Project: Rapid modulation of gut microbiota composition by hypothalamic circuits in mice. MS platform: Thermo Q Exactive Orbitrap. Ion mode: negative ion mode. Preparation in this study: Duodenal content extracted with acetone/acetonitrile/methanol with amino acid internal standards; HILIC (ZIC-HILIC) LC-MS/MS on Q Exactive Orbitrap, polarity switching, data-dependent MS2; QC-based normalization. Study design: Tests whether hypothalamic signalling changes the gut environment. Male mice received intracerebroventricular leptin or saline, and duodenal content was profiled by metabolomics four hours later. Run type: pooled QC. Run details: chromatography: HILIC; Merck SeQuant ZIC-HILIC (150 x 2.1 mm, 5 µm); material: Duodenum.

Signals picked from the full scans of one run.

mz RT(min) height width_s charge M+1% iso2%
73.029 1.83 1.7e5 10 - - -
157.013 1.83 1.1e5 39 - - -
418.228 1.83 7.2e4 13 - - -
152.036 1.83 6.4e4 13 - - -
90.993 1.83 5.6e4 72 - - -
146.047 1.83 4.5e4 23 - - -
387.169 1.83 2.9e4 33 - - -
478.263 1.89 5.3e5 13 - - -
274.039 1.89 4.5e5 10 - - -
162.840 1.89 3.8e5 39 - - -
259.022 1.89 3.8e5 13 - - -
160.843 1.89 3.1e5 45 - - -
346.169 1.89 2.3e5 16 - - -
389.091 1.89 2.3e5 10 - - -
629.335 1.89 2.2e5 13 - - -
480.279 1.89 1.7e5 13 1 36 -
413.218 1.89 1.6e5 39 - - -
164.837 1.89 1.6e5 23 - - -
293.054 1.89 9.8e4 23 - - -
416.211 1.89 9.8e4 13 - - -
116.930 1.89 8.1e4 65 - - -
153.020 1.89 7.7e4 19 - - -
411.202 1.89 6.3e4 23 - - -
187.862 1.89 5.7e4 19 - - -
82.972 1.94 3.9e5 78 - - -
367.087 1.94 1.9e5 23 - - -
360.149 1.94 1.5e5 10 - - -
261.019 1.94 1.0e5 13 - - -
221.903 1.94 5.6e4 16 - - -
140.987 1.94 4.8e4 19 - - -
227.104 1.99 3.9e5 10 - - -
291.036 1.99 2.0e5 13 - - -
165.043 1.99 1.6e5 16 - - -
73.971 1.99 5.9e4 78 - - -
357.005 2.05 5.0e5 10 - - -
60.254 2.05 4.0e5 10 - - -
83.014 2.05 3.0e5 10 - - -
127.005 2.05 2.7e5 13 - - -
157.015 2.05 2.6e5 16 - - -
155.875 2.05 2.5e5 29 - - -
